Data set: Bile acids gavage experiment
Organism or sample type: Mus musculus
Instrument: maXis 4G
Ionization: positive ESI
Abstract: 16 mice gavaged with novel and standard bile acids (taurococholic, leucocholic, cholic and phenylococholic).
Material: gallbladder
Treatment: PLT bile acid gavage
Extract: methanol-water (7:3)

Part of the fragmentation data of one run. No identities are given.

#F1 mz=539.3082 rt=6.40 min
483.2453=100.0,
104.1104=68.7,
146.9862=10.7,
337.2767=9.3,
484.2593=9.3,
480.4742=8.7,
184.0738=6.4,
497.2028=6.0,
86.1010=5.1,
489.4847=4.3,
502.3287=4.2,
520.3348=4.0,
442.4837=3.8,
498.9931=3.7,
448.1245=3.0,
424.4751=2.8,
503.3293=2.6,
484.1712=2.4,
539.3033=2.2,
381.9891=2.1,
526.3348=2.1

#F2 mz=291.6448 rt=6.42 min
184.0727=100.0,
104.1117=64.2,
216.9820=37.6,
172.9574=24.8,
228.9772=24.3,
198.9694=23.5,
125.0059=23.4,
180.9566=18.5,
258.0414=15.8,
240.1002=15.6,
181.0243=15.2,
162.9496=14.9,
190.9648=14.6,
167.0237=14.5,
91.0570=13.5,
149.0148=13.3,
192.9546=12.4,
246.9928=11.7,
105.0730=11.5,
131.0027=11.0,
185.0779=10.1,
154.9433=9.1,
112.9944=9.0,
229.9765=8.8,
217.9861=8.6,
149.1061=8.2,
225.0743=8.1,
168.0506=8.0,
129.0729=7.9,
204.8808=7.8,
136.9304=7.3,
153.9752=7.2,
191.9778=7.1,
234.9828=7.1,
133.9867=6.6,
110.9699=6.4

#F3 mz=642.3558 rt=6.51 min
339.2865=100.0,
188.0926=75.5,
152.0726=34.4,
140.0719=31.1,
122.0617=27.6,
220.0379=24.7,
340.2878=20.9,
170.0827=12.8,
184.0764=10.7,
265.0094=9.2,
107.0881=9.1,
141.0722=8.3,
176.9970=7.7,
290.9043=7.6,
294.0700=7.5,
457.9651=7.5,
542.2509=7.3,
206.1037=6.9,
169.0698=6.5,
540.2775=6.5,
179.0732=6.3,
111.1190=6.1,
151.0784=6.0,
110.0673=5.8,
357.8113=5.8,
328.8435=5.7,
129.0660=5.7,
251.2065=5.7,
339.2423=5.7,
260.8855=5.2,
322.2588=5.0,
135.0085=4.9,
280.9456=4.9,
429.3912=4.9,
128.0390=4.8,
283.1264=4.8

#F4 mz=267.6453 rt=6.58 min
184.0748=100.0,
104.1112=90.0,
216.9788=60.9,
190.9619=46.6,
131.0041=26.2,
86.1016=21.5,
228.9792=20.0,
136.9345=19.8,
112.9954=17.5,
172.9548=17.4,
154.9448=16.5,
246.9873=13.9,
125.0006=13.0,
180.9574=11.0,
198.9673=10.8,
118.9199=9.2,
149.0163=8.2,
217.9877=8.2,
185.0797=8.1,
192.9577=7.4,
234.9891=7.3,
167.0292=6.6,
210.9751=5.9,
231.9681=5.5,
166.0701=5.4,
162.9514=5.2,
230.9889=5.1,
208.9715=4.9,
134.0688=4.8,
163.0145=4.8,
98.9848=4.1,
240.1066=3.7,
238.9451=3.6,
258.0452=3.5,
222.0259=3.4,
259.0196=3.4

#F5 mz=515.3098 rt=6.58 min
459.2466=100.0,
104.1114=63.8,
313.2724=9.7,
460.2520=8.9,
478.3297=7.9,
146.9835=6.6,
240.1001=2.7,
105.1138=2.1,
86.1002=1.8,
485.7707=1.8,
478.2647=1.5,
415.2180=1.5,
254.9952=1.4,
449.1966=1.3,
314.2735=1.2,
479.3340=1.2,
468.2097=1.0,
467.2028=1.0

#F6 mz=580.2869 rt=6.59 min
104.1107=100.0,
216.9794=36.5,
478.2608=32.6,
105.1140=19.0,
449.1974=14.1,
198.9679=13.2,
467.2036=11.7,
437.1950=11.5,
258.0422=11.0,
497.2713=10.8,
536.2915=10.2,
534.2888=9.8,
313.2079=9.5,
440.1884=9.4,
580.2864=9.4,
479.3383=9.1,
162.0211=8.9,
184.0724=8.2,
179.0488=7.1,
475.2151=6.8,
254.9865=6.6,
313.2663=6.5,
431.1783=6.3,
535.2870=6.1,
479.2537=6.1,
296.0507=5.9,
496.3414=5.8,
162.9454=5.7,
272.9998=5.7,
277.1603=5.4,
281.1415=5.2,
339.2852=5.1,
203.0069=5.0,
410.2975=5.0,
459.2495=4.6,
286.0326=4.5

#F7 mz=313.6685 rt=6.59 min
184.0752=100.0,
104.1097=33.4,
228.9829=28.6,
86.1020=19.1,
112.9958=18.2,
149.0115=15.6,
216.9840=15.4,
167.0274=13.4,
255.9990=12.0,
181.0208=11.6,
198.9711=11.2,
240.1002=10.0,
131.0067=9.6,
210.9678=9.2,
224.1057=8.8,
296.0554=8.5,
184.0440=8.0,
246.9869=7.4,
190.9635=7.0,
136.9384=6.8,
293.1803=6.3,
311.1795=6.0,
105.1109=6.0,
172.9523=6.0,
167.0497=5.6,
217.9817=5.6,
227.0124=5.0,
244.0261=4.8,
258.0375=4.8,
133.1070=4.7,
225.8750=4.6,
185.0766=4.5,
213.9530=4.5,
228.0429=4.4,
145.0987=4.3,
180.9585=4.3

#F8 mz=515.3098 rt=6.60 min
459.2473=100.0,
104.1112=55.0,
313.2731=9.6,
460.2474=8.0,
478.3309=7.6,
146.9841=5.6,
86.1018=4.2,
240.1007=2.8,
184.0730=2.3,
314.2779=2.0,
105.1159=1.9,
415.2164=1.9,
478.2647=1.5,
449.2097=1.3,
467.2129=1.2,
475.2051=1.1,
479.3431=1.1

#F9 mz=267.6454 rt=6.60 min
184.0752=100.0,
216.9776=29.5,
104.1126=29.0,
228.9779=25.7,
190.9657=24.0,
198.9697=15.8,
149.0132=14.4,
131.0046=12.1,
162.9508=10.0,
180.9565=9.9,
125.0024=9.6,
112.9927=9.2,
136.9343=8.8,
210.9648=8.4,
258.0404=7.3,
167.0247=6.3,
163.0150=6.3,
213.9851=5.3,
154.9464=4.9,
192.9577=4.9,
185.0785=4.8,
220.9696=4.3,
220.9051=4.1,
208.9743=4.0,
172.9538=3.8,
163.9538=3.7,
181.0216=3.7,
139.0358=3.5,
244.9831=3.2,
93.0768=3.1,
118.9226=3.1,
105.1145=3.0,
121.0238=3.0,
208.0034=3.0,
217.9853=2.9,
86.1003=2.8

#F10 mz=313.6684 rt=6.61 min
184.0757=100.0,
216.9791=33.4,
104.1107=20.9,
192.9591=13.2,
240.0966=12.9,
136.9347=11.7,
172.9506=10.7,
296.0585=10.3,
255.9987=9.7,
112.9951=9.1,
254.9917=9.1,
228.9740=8.6,
149.0163=8.3,
109.1043=6.9,
159.1123=6.9,
123.1107=6.6,
278.9450=6.6,
244.9300=6.5,
258.0524=6.5,
81.0760=6.3,
131.0076=6.3,
163.0152=6.2,
149.0344=5.9,
167.0259=5.7,
155.0430=5.5,
163.9505=5.5,
234.0592=5.5,
244.0243=5.3,
266.9133=5.3,
184.0031=5.3,
263.9746=5.2,
295.1835=5.2,
248.9426=4.9,
265.2520=4.9

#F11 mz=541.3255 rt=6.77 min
485.2607=100.0,
104.1107=75.2,
339.2890=13.5,
486.2696=11.9,
480.4910=6.3,
105.1141=6.2,
419.3707=5.4,
414.4739=5.2,
424.5007=4.8,
325.9702=4.4,
184.0752=4.3,
526.3347=4.2,
146.9790=4.1,
150.9750=4.0,
438.1735=3.9,
215.1308=3.8,
424.4427=3.8,
462.7330=3.8,
482.7872=3.8,
391.1589=3.6,
481.4867=3.6,
496.1385=3.6

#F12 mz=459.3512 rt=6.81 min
459.3535=100.0,
184.0703=13.3,
383.4564=7.6,
432.8010=7.2,
292.8906=6.3,
335.1881=6.3,
153.0598=6.1,
334.8717=6.1,
164.9383=5.7,
126.0085=5.6,
201.1285=5.6,
420.2639=5.6,
164.9193=5.5,
237.1430=5.4

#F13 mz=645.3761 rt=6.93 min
341.3021=100.0,
188.0928=56.5,
152.0718=34.5,
342.3093=24.6,
560.3262=23.5,
220.0381=17.8,
206.1041=15.4,
189.0942=14.4,
294.0730=12.5,
542.3259=12.0,
170.0820=11.7,
122.0608=9.8,
590.3400=9.3,
343.3102=7.4,
124.0772=7.0,
543.3361=6.8,
134.0666=6.4,
106.0721=5.9,
199.1174=5.8,
561.3297=5.7,
283.0083=5.2,
151.1514=5.0,
284.7901=4.7,
421.9292=4.7,
471.2025=4.7,
291.1465=4.5,
207.1002=4.3,
562.3459=4.3,
140.0721=4.2,
350.7880=4.1,
515.2697=4.1,
505.6656=4.0

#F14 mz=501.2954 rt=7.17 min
461.2613=100.0,
443.2586=24.6,
341.3051=14.8,
146.0024=10.9,
120.9691=9.5,
459.2403=8.5,
137.1041=6.8,
462.2717=5.9,
291.2411=4.7,
267.2701=4.6,
342.3122=4.6,
345.2425=4.5,
380.8444=4.4,
388.8871=4.2,
309.0295=4.0

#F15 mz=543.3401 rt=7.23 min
487.2774=100.0,
104.1105=69.1,
488.2785=10.9,
146.9825=8.1,
341.3025=6.5,
506.3533=3.1,
524.3704=2.4,
342.3062=2.4,
86.1009=2.2,
184.0781=2.0,
513.8076=1.9,
485.2766=1.6,
506.2911=1.6,
477.2380=1.3,
487.1244=1.3,
369.2328=1.3,
503.2567=1.2,
300.9378=1.1,
275.0062=1.1,
263.1207=1.0,
269.0921=1.0

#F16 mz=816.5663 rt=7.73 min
184.0744=100.0,
816.5690=11.4,
185.0769=10.1,
510.4106=4.6,
390.2384=4.1,
196.0694=3.5,
186.0531=3.4,
207.0356=3.4,
814.5479=3.4,
752.8151=3.3,
197.0719=3.0,
618.7537=2.9

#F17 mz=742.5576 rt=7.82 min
184.0748=100.0,
603.5316=15.5,
146.9806=11.9,
95.0932=7.5,
507.3748=7.3,
605.5383=7.3,
177.1051=6.9,
120.9703=6.8,
186.1316=6.8,
559.4656=6.6,
307.1658=6.5,
144.1151=6.0,
199.0955=5.9,
375.1696=5.7,
194.1594=5.6,
367.2174=5.4,
293.1458=5.1

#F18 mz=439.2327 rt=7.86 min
337.2025=100.0,
319.1927=28.0,
338.2010=20.2,
367.1928=7.6,
355.2134=7.4,
339.2048=6.7,
184.0755=6.1,
320.1916=5.7,
299.1350=4.5,
115.9850=3.9,
269.9212=3.5,
302.0860=3.5,
233.1216=3.4

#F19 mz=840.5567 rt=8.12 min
184.0739=100.0,
655.5023=15.1,
781.4687=11.8,
779.4934=6.7,
610.6398=6.4,
365.1265=5.7,
838.5561=5.7,
185.0797=5.6,
620.8295=5.6,
301.1666=5.4,
133.0858=5.3,
505.2446=5.3,
599.8820=5.2,
659.4584=5.2,
305.9786=5.1,
477.1340=5.0,
149.0202=5.0,
375.9390=4.9,
244.9935=4.8

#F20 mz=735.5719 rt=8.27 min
184.0739=100.0,
379.2798=96.4,
380.2817=21.7,
185.0754=9.8,
381.2890=5.6,
186.0809=3.1,
135.0034=2.6,
257.1075=2.2,
143.0058=1.9,
349.2151=1.8,
103.0157=1.8,
379.1244=1.7,
125.0034=1.6,
379.1579=1.6,
165.0435=1.5,
381.1794=1.5,
377.2610=1.4,
544.2136=1.4,
732.5432=1.4,
480.3723=1.4,
103.0876=1.3,
375.2855=1.3,
378.3109=1.3,
308.2919=1.3,
549.3737=1.3,
586.8226=1.2

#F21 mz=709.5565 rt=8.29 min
379.2798=100.0,
353.2633=90.3,
184.0749=42.7,
380.2817=24.6,
354.2693=15.8,
349.2130=14.3,
351.2287=14.1,
159.1381=7.9,
350.2047=7.6,
381.2842=7.5,
379.2343=7.2,
147.1087=6.9,
317.1652=6.7,
443.3860=6.7,
272.1278=6.5,
433.1842=6.2,
225.0736=5.9,
280.9986=5.9,
329.1969=5.6,
165.1060=5.5,
376.2720=5.4,
546.2737=5.3,
205.0782=5.3,
351.1856=5.2,
186.0682=5.1,
297.1296=5.0,
613.7452=5.0,
367.1499=4.9,
386.2577=4.9,
552.3345=4.9,
118.0940=4.8,
161.1196=4.8,
653.3679=4.8,
152.0772=4.8,
517.4224=4.7

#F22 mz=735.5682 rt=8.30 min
184.0745=100.0,
379.2802=36.5,
185.0764=12.6,
380.2794=9.2,
349.2157=3.0,
343.1881=2.9,
187.1183=2.7,
135.0052=2.3,
377.2639=2.1,
221.0790=2.0,
186.0837=2.0,
350.2175=1.9,
97.1079=1.8,
117.0975=1.8,
639.8569=1.8,
109.1071=1.7,
195.0978=1.7,
379.1840=1.7,
163.1533=1.6,
103.0752=1.6,
239.1416=1.5,
431.1602=1.5,
147.1077=1.5,
511.1049=1.5,
407.2201=1.5,
461.2894=1.5,
533.4846=1.4,
553.3759=1.4,
181.0839=1.4,
310.9032=1.3,
421.2545=1.3,
161.0667=1.3,
226.0762=1.3,
86.1046=1.3,
349.1820=1.3

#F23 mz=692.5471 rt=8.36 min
184.0754=100.0,
379.2761=20.4,
337.1956=16.1,
337.1517=13.6,
337.1129=9.9,
185.0732=8.3,
135.0027=7.9,
282.2813=7.2,
268.9796=7.1,
205.0923=6.7,
297.1187=6.6,
191.1295=6.3,
466.2122=6.1,
338.2217=5.8,
195.0959=5.7,
199.1027=5.7,
245.0229=5.7,
411.2609=5.6,
279.1449=5.6,
338.2935=5.4,
189.0321=5.3,
622.0156=5.3,
478.8430=5.0,
191.0618=5.0,
549.2673=5.0,
264.1498=4.9

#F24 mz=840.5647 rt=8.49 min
184.0758=100.0,
655.4882=13.8,
185.0787=11.7,
133.0904=11.2,
191.1265=9.8,
135.0034=8.5,
778.6066=8.2,
779.4811=7.6,
838.6673=7.1,
838.5538=7.0,
779.5156=6.0,
840.5557=5.9,
202.1166=5.8,
147.1043=5.7,
704.7851=5.7,
366.8506=5.5,
117.1025=5.1,
208.0047=5.1,
333.1351=5.1,
660.0142=5.1,
558.8078=5.0,
409.2329=4.9,
780.4884=4.8,
277.1845=4.8,
180.0673=4.7,
544.8458=4.7,
554.2635=4.5,
191.1000=4.5,
777.4808=4.3,
798.5646=4.3,
754.9962=4.2

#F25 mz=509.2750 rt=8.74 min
509.2751=100.0,
453.2243=10.5,
123.0472=7.5,
256.2628=7.3,
223.0947=6.2,
377.1762=5.5,
335.1211=4.1,
442.2614=4.1,
506.3867=4.1,
179.1177=3.9,
250.1514=3.9,
193.1262=3.8,
237.1099=3.8,
325.0712=3.8,
268.1484=3.8

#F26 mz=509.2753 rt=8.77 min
509.2722=100.0,
453.2233=21.5,
454.2181=14.0,
283.2653=10.7,
107.0878=7.2,
256.2602=6.9,
169.0284=4.3,
106.0727=4.3,
302.1860=4.2,
338.1786=4.2,
295.1454=4.1,
303.1541=4.0,
181.0812=3.9,
263.1629=3.9,
489.2532=3.9

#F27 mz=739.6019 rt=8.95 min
381.2956=100.0,
184.0740=42.9,
382.3017=25.8,
681.4716=5.8,
682.4792=4.8,
133.0909=4.6,
535.5023=4.6,
164.0052=4.3,
153.0898=4.2,
683.4920=4.0,
210.7874=3.6,
379.2840=3.5,
558.4819=3.4,
209.0816=3.3,
195.1137=3.1,
213.1217=3.0,
138.0300=2.9,
191.1285=2.9,
205.1407=2.8,
291.1808=2.8,
465.2798=2.8,
227.1732=2.7,
417.2344=2.7,
697.4557=2.6,
153.0524=2.4,
382.2653=2.4,
177.1086=2.4,
235.0983=2.3,
273.1465=2.3,
301.1622=2.3,
380.2399=2.3,
103.0695=2.2,
115.0788=2.2,
135.0072=2.2,
386.9062=2.2,
414.7889=2.2

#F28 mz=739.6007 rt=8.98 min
184.0729=100.0,
381.2966=33.0,
146.9823=15.1,
147.1017=14.4,
681.4720=11.3,
385.2322=10.9,
267.2095=7.2,
411.2034=7.1,
213.1111=6.9,
89.0628=6.5,
537.4973=6.3,
81.0784=6.2,
383.1677=6.1,
115.0765=5.9,
327.2082=5.8,
176.0608=5.7,
125.0171=5.6,
176.1227=5.5,
125.1310=5.2,
682.4717=5.2,
737.5067=5.1,
122.0411=5.0,
382.3122=5.0,
683.5131=4.9,
133.0900=4.8,
247.1914=4.8,
384.3177=4.8,
123.0287=4.8,
384.1674=4.8,
134.9979=4.7,
271.1522=4.5,
275.1233=4.3,
123.0514=4.2,
208.0455=4.2,
237.2279=4.2,
341.1492=4.2

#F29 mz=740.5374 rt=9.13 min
184.0740=100.0,
133.0884=13.2,
146.9844=12.1,
603.5348=9.3,
147.1018=7.6,
164.0082=7.2,
740.5469=6.9,
97.1086=6.7,
559.4587=6.5,
537.4846=5.3,
116.0812=5.2,
682.4843=5.2,
375.2126=5.0,
313.2729=4.8,
172.1115=4.6,
205.1415=4.5,
359.2052=4.5,
159.1455=4.3,
558.4796=4.2,
681.4916=4.2,
409.1803=4.2,
149.0229=4.1,
177.1111=4.1,
599.4977=3.9,
249.1039=3.7,
597.4971=3.6,
314.6944=3.6,
86.1003=3.5,
358.2078=3.5,
185.0785=3.4,
364.8223=3.4,
683.4400=3.3,
243.1327=3.2,
199.1033=3.2,
327.2146=3.2,
266.3047=3.0

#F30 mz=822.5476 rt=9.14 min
184.0744=100.0,
185.0759=14.5,
133.0873=10.4,
146.9847=9.6,
159.1395=9.4,
89.0625=6.5,
203.1612=6.1,
147.1051=6.0,
177.1111=5.9,
213.1042=5.7,
808.6373=5.4,
177.0890=5.2,
209.0821=5.2,
635.4560=5.2,
164.0055=4.5,
191.1300=4.3,
441.1349=4.3,
763.5552=4.3,
443.2879=4.1,
820.5312=4.1,
358.2198=4.0,
405.1873=3.9,
641.5231=3.8,
649.5302=3.8,
163.1038=3.7,
323.1399=3.7

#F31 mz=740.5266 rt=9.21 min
184.0744=100.0,
599.5038=24.0,
146.9834=17.8,
603.5269=11.7,
681.4839=10.0,
213.1091=8.6,
682.4904=8.1,
600.5095=8.1,
683.4694=7.7,
601.5187=6.5,
185.0750=6.3,
557.4937=6.0,
597.4952=5.5,
301.1609=5.2,
373.1933=5.1,
203.1321=5.0,
164.9906=4.9,
535.4887=4.8,
86.1026=4.7,
189.1593=4.6,
401.2597=4.5,
134.0950=4.4,
141.1699=4.4,
123.0459=4.4,
245.2225=4.4,
205.0927=4.2,
351.1468=4.2,
249.1416=4.1,
648.3777=4.1,
552.5310=4.1,
216.9241=4.0,
536.5075=4.0,
585.2770=3.9,
341.2450=3.9,
375.2956=3.9,
124.1239=3.8

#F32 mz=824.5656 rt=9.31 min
184.0738=100.0,
147.1013=10.5,
641.5045=10.1,
133.0870=8.8,
177.1129=8.8,
185.0748=7.0,
351.2308=5.7,
239.2326=5.7,
263.1920=5.5,
621.4927=4.7,
809.5812=4.6,
129.0929=4.2,
642.4964=4.2,
644.4678=4.1,
158.0928=3.9,
192.1373=3.9,
643.4603=3.9,
756.5582=3.8,
161.1152=3.7,
765.4918=3.7,
808.5806=3.6,
341.2165=3.6,
758.4706=3.6,
766.5245=3.6,
779.5624=3.6,
145.1062=3.5,
174.1551=3.5,
388.9476=3.5,
724.5443=3.4,
782.5676=3.3,
348.2024=3.3,
461.2755=3.3,
129.0724=3.2,
695.5708=3.2,
203.1408=3.2,
785.4633=3.1

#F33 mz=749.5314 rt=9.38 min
184.0736=100.0,
361.2679=48.8,
270.9731=17.0,
185.0765=14.0,
307.2975=13.9,
362.2754=13.4,
105.0738=13.1,
133.1037=12.2,
389.3037=12.0,
131.0903=10.6,
749.5378=10.0,
605.5311=8.7,
251.1237=8.6,
77.0443=8.5,
199.0922=8.4,
203.1761=8.0,
392.2910=7.6,
115.1030=7.0,
746.5008=6.4,
129.0638=6.3,
209.1238=6.1,
93.0742=6.1,
319.2505=6.0,
235.1506=5.8,
745.8765=5.8,
263.1802=5.6,
171.1197=5.5,
209.0820=5.5,
405.1864=5.5,
192.1347=5.5,
205.1425=5.5,
461.2735=5.4,
565.3367=5.3,
405.2868=5.2,
91.0599=5.1,
161.0203=5.1

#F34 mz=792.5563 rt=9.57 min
184.0753=100.0,
649.5245=25.5,
605.5524=18.6,
146.9840=13.8,
650.5179=10.4,
158.0982=8.4,
185.0780=8.3,
731.4803=7.5,
790.5616=7.3,
265.2490=5.8,
121.1065=5.7,
651.5369=5.7,
161.1317=5.4,
203.1639=4.7,
608.5558=4.7,
205.1523=4.6,
606.5393=4.6,
653.5380=4.6,
155.0543=4.5,
134.0936=4.4,
652.5350=4.4,
133.1011=4.3,
164.0073=4.3,
189.1151=4.3,
611.4906=4.3,
606.5909=4.2,
177.0923=4.0,
279.2657=4.0,
120.9694=3.9,
307.6796=3.8,
187.1002=3.8,
323.1434=3.8,
203.1059=3.7,
97.0673=3.7,
280.1461=3.7,
360.1988=3.7

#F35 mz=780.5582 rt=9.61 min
184.0740=100.0,
146.9846=23.1,
393.2930=14.5,
177.1135=7.0,
723.5048=5.5,
599.5152=5.4,
133.0892=5.3,
179.1190=5.3,
387.2847=5.3,
780.5494=4.8,
191.1331=4.7,
721.4800=4.5,
293.1839=4.4,
777.5801=4.2,
103.0808=4.2,
101.0621=3.9,
323.1818=3.9,
415.3094=3.9,
159.1412=3.8,
185.0779=3.8,
778.5679=3.8,
137.0557=3.6,
221.1429=3.3,
724.5008=3.3,
121.1091=3.2,
172.1070=3.2,
323.1386=3.1,
723.4630=3.0,
199.0382=3.0,
417.3408=3.0,
118.0771=2.9,
578.5333=2.9,
599.4222=2.9,
777.5447=2.9,
147.1068=2.8,
389.2888=2.8

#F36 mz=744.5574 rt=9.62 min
184.0725=100.0,
603.5297=33.5,
604.5272=21.1,
205.1413=17.4,
742.5497=16.4,
741.5322=12.8,
103.0801=11.8,
185.0781=11.6,
270.9691=9.5,
600.4885=8.8,
226.9525=8.4,
339.2855=8.2,
605.5327=8.1,
605.5636=8.0,
189.1539=7.3,
208.1335=5.6,
227.1296=5.5,
203.1612=5.4,
337.2695=5.4,
157.1031=5.3,
164.0023=5.0,
191.1267=5.0,
375.1449=5.0,
681.4532=4.9,
501.2953=4.9,
117.0931=4.6,
181.0981=4.6,
235.1572=4.6,
277.1380=4.6,
352.1789=4.6,
661.4519=4.6,
222.1360=4.3,
145.1241=4.2,
159.1427=4.2,
230.1502=4.2,
267.2061=4.2

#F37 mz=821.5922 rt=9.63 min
184.0732=100.0,
185.0780=10.9,
161.1179=10.8,
213.1073=9.4,
147.1038=8.4,
191.1269=6.9,
164.0072=6.5,
205.1437=6.5,
365.1814=5.6,
563.3224=5.5,
756.5772=5.5,
761.4639=5.5,
589.3615=5.4,
226.9451=5.2,
620.8578=5.2,
261.1612=5.1,
373.2159=5.1,
766.4934=5.1,
763.5256=5.1,
145.1237=4.9,
177.1139=4.9,
146.9761=4.8,
354.2810=4.8,
433.3239=4.7,
200.9498=4.2,
224.0907=4.2,
135.0795=4.2,
321.0804=4.2,
641.5165=4.2,
167.9547=4.1,
804.5163=4.1,
205.1180=4.0,
103.0772=3.9,
817.5807=3.9,
133.0916=3.8,
219.0947=3.8

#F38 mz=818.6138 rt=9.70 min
481.2830=100.0,
482.2865=28.1,
184.0757=23.2,
360.3225=4.2,
483.2768=3.7,
361.3248=2.8,
499.2886=1.6,
191.1283=1.5,
185.0777=1.5,
159.1396=1.4,
125.0045=1.3,
447.2979=1.3,
133.0878=1.2,
137.0630=1.1,
123.0425=1.1,
208.0019=1.1,
808.5941=1.1,
89.0654=1.0

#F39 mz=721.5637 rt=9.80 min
184.0742=100.0,
164.0091=17.4,
120.9612=10.2,
385.2337=9.7,
681.4810=9.4,
135.0029=9.3,
353.2172=8.3,
719.5901=6.9,
253.1413=6.4,
271.1614=5.8,
721.5555=5.6,
666.4910=5.4,
207.1357=5.3,
247.1584=5.1,
270.9828=5.1,
386.2381=4.9,
351.2129=4.9,
250.1791=4.7,
315.0124=4.7,
682.4985=4.6,
364.2503=4.1,
583.4984=4.1,
131.1089=4.0,
249.1070=4.0,
431.2605=4.0,
717.4345=4.0,
374.2285=4.0,
251.0882=3.9,
279.2698=3.9,
165.1707=3.9,
177.1158=3.9,
235.1552=3.9,
719.5389=3.8,
352.2135=3.7,
191.0682=3.7,
579.5331=3.7

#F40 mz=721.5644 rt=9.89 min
184.0745=100.0,
721.5734=27.3,
164.0103=17.8,
353.2324=12.1,
666.4805=11.8,
681.4711=9.4,
280.2738=9.3,
120.9698=9.1,
185.0774=9.1,
718.5491=7.4,
89.0688=7.3,
577.5233=7.0,
163.0674=6.4,
293.1864=6.2,
164.0759=5.8,
216.9214=5.8,
279.2672=5.7,
351.2103=5.7,
146.9901=5.6,
718.4922=5.6,
73.0317=5.5,
171.1214=5.5,
363.3207=5.5,
502.4849=5.5,
223.1697=5.3,
173.1541=5.2,
262.1589=5.2,
309.2341=5.2,
377.2635=5.2,
308.2572=5.1,
213.1139=5.0,
550.2640=5.0,
176.1410=4.9,
583.5062=4.9,
193.0626=4.8,
665.5010=4.8
